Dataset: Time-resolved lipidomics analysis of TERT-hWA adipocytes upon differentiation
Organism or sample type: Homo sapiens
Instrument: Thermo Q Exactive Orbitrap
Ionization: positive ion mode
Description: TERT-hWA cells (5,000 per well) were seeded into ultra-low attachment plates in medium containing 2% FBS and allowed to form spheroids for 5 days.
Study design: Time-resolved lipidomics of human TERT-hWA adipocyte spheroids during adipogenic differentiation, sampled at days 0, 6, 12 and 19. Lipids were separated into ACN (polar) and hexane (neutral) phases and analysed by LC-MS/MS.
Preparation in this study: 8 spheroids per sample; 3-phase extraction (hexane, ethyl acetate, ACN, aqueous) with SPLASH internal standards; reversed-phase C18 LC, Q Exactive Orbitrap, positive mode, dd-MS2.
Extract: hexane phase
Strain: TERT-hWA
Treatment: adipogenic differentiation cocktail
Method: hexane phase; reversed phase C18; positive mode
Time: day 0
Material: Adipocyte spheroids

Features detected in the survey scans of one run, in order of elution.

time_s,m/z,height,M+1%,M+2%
126,400.3064,4.7e4,-,-
126,766.5320,4.3e4,-,-
126,296.8629,2.6e4,-,-
126,672.5268,2.6e4,-,-
126,338.2689,2.1e4,-,-
129,322.2954,1.1e5,-,-
129,722.5058,7.5e4,-,-
129,291.1955,6.2e4,-,-
129,280.8905,2.0e4,-,-
131,678.4795,1.6e5,34,-
131,312.2534,1.6e5,-,-
131,390.2853,1.3e5,-,-
131,362.2539,8.9e4,-,-
131,367.2095,7.2e4,-,-
131,284.2222,6.1e4,-,-
131,332.3313,4.4e4,-,-
131,309.2836,3.1e4,-,-
131,446.8262,2.7e4,-,-
131,261.2218,2.0e4,-,-
131,299.2583,1.9e4,-,-
134,368.2799,1.9e5,18,-
134,261.2427,1.6e5,18,-
134,389.1122,1.5e5,30,25
134,374.2693,1.5e5,-,-
134,340.2485,1.3e5,-,-
134,329.2112,1.1e5,-,-
134,374.2901,8.3e4,-,-
134,411.0943,7.2e4,32,-
134,406.1388,6.3e4,-,-
134,267.1598,5.3e4,-,-
134,466.3746,5.1e4,-,-
134,297.0827,5.1e4,-,-
134,253.2162,5.0e4,-,-
134,293.1744,4.3e4,-,-
134,388.2694,3.5e4,-,-
134,298.2743,2.8e4,-,-
134,318.1662,2.7e4,-,-
134,355.2456,2.4e4,-,-
134,528.7708,2.1e4,-,-
134,288.2536,2.0e4,-,-
134,410.7813,1.7e4,-,-
134,556.7851,1.7e4,-,-
137,369.1677,1.1e5,-,-
137,422.3481,1.1e5,26,-
137,278.2693,8.1e4,-,-
137,432.1964,6.5e4,-,-
137,258.2794,6.0e4,-,-
137,271.1906,5.3e4,-,-
137,332.8403,4.5e4,-,-
137,283.2257,3.3e4,-,-
137,420.8118,3.1e4,-,-
137,542.4273,2.5e4,76,-
137,399.2715,2.1e4,-,-
139,350.2904,7.6e4,-,-
139,325.2368,5.9e4,-,-
139,279.1955,4.9e4,-,-
139,498.4006,2.8e4,-,-
139,481.3570,2.4e4,-,-
139,629.3703,2.4e4,-,-
139,337.2351,2.0e4,-,-
139,272.1496,1.9e4,-,-
142,378.3217,1.3e5,25,-
142,420.2599,8.5e4,-,-
142,362.8661,3.9e4,-,-
142,283.1755,3.1e4,-,-
142,393.2864,2.5e4,-,-
142,454.3744,2.2e4,-,-
142,287.2005,2.0e4,-,-
145,530.4058,1.1e5,34,-
145,628.4632,7.4e4,-,-
145,318.2641,5.9e4,-,-
145,507.3301,4.9e4,-,-
145,407.3368,4.5e4,-,-
145,463.3432,3.2e4,-,-
145,368.8100,2.4e4,-,-
145,432.8381,2.0e4,-,-
148,378.2855,1.0e5,-,-
148,429.3191,9.1e4,-,-
148,323.2217,7.1e4,-,-
148,476.7692,2.3e4,-,-
150,287.2220,1.2e5,19,-
150,584.4377,9.2e4,-,-
150,463.3034,7.1e4,-,-
150,385.2929,5.1e4,-,-
150,293.2477,3.0e4,-,-
150,310.8511,2.8e4,-,-
150,410.3479,2.5e4,-,-
150,294.8785,2.3e4,-,-
150,266.1965,2.1e4,-,-
150,294.1701,1.9e4,-,-
153,332.2798,1.7e5,20,-
153,397.2951,1.5e5,25,-
153,419.2773,9.1e4,-,-
153,309.2043,8.9e4,-,-
153,348.8256,7.0e4,-,-
153,368.3163,4.7e4,-,-
153,470.8127,4.1e4,-,-
153,378.8387,2.9e4,-,-
153,344.2798,2.1e4,-,-
153,296.2070,1.8e4,-,-
156,308.2222,1.5e5,-,-
156,540.4116,1.3e5,-,-
156,341.2666,7.0e4,-,-
156,311.2214,5.7e4,-,-
156,291.2318,4.8e4,-,-
156,353.2678,4.7e4,-,-
156,348.2747,3.0e4,-,-
156,460.7838,2.6e4,-,-
158,375.2509,1.0e5,-,-
158,732.5478,6.6e4,-,-
158,265.1802,5.8e4,-,-
158,289.2376,5.7e4,-,-
158,334.2953,5.1e4,-,-
158,306.2641,4.7e4,-,-
158,746.5631,3.4e4,-,-
161,496.3851,1.9e5,26,-
161,688.5215,1.2e5,40,-
161,352.2485,4.9e4,-,-
161,414.8683,3.9e4,-,-
161,284.2668,3.4e4,-,-
161,560.4166,3.1e4,-,-
161,335.2792,2.9e4,-,-
161,302.2693,2.5e4,-,-
164,644.4954,1.6e5,-,-
164,284.3315,1.5e5,21,-
164,702.5374,4.8e4,-,-
164,285.2427,3.8e4,-,-
164,526.3972,2.9e4,-,-
164,392.2651,2.2e4,-,-
166,312.3627,1.9e5,23,-
166,342.3007,5.2e4,-,-
166,516.3903,4.8e4,-,-
166,394.2592,2.5e4,-,-
166,287.2006,2.1e4,-,-
166,313.2361,1.9e4,-,-
169,472.3640,5.8e4,-,-
169,482.3705,3.6e4,-,-
172,283.1907,3.5e4,-,-
172,309.2422,2.7e4,-,-
172,305.2458,2.2e4,-,-
175,428.3377,5.7e4,-,-
175,436.3638,5.5e4,-,-
175,438.3437,4.7e4,-,-
175,252.0504,2.5e4,-,-
175,346.2956,2.4e4,-,-
177,412.3425,6.6e4,-,-
177,384.3112,6.0e4,-,-
177,378.3005,4.3e4,-,-
177,394.3174,3.8e4,-,-
177,360.2386,2.9e4,-,-
177,364.1756,2.5e4,-,-
180,388.2705,1.7e5,-,-
180,648.4688,8.6e4,-,-
180,398.2907,3.6e4,-,-
180,474.3586,2.9e4,-,-
180,462.1472,2.5e4,-,-
180,426.3230,2.3e4,-,-
180,394.2966,2.3e4,-,-
180,268.1546,1.7e4,-,-
183,571.4616,6.9e4,-,-
183,510.4008,6.6e4,-,-
183,544.3854,5.9e4,-,-
183,468.8157,4.2e4,-,-
183,488.7986,2.5e4,-,-
183,350.2910,2.1e4,-,-
185,604.4429,1.9e5,-,-
185,402.2857,1.2e5,-,-
185,386.2907,8.5e4,-,-
185,392.3374,7.8e4,-,-
185,465.1282,4.8e4,-,-
185,416.3017,3.9e4,-,-
185,445.1206,3.7e4,-,-
185,327.3818,3.5e4,-,-
185,376.2337,2.7e4,-,-
188,306.2431,1.3e5,-,-
188,323.2219,1.0e5,-,-
188,298.3472,4.2e4,-,-
188,400.1680,3.2e4,-,-
188,407.3346,2.9e4,-,-
188,262.2532,2.6e4,-,-
188,321.2061,2.6e4,-,-
188,360.2085,1.9e4,-,-
191,466.3749,8.7e4,-,-
191,500.3591,7.2e4,-,-
191,530.3487,6.7e4,-,-
191,366.2642,3.1e4,-,-
191,446.8265,2.4e4,-,-
193,463.1314,2.0e5,42,-
193,363.3107,1.5e5,-,-
193,288.9222,1.2e5,-,-
193,295.2632,2.1e4,-,-
196,320.2798,1.3e5,-,-
196,289.2527,1.1e5,-,-
196,336.2903,1.1e5,-,-
196,313.2140,1.0e5,-,-
196,348.3111,8.8e4,-,-
196,530.3695,6.8e4,-,-
196,273.2213,6.7e4,-,-
196,485.1133,6.5e4,40,-
196,297.0827,4.6e4,-,-
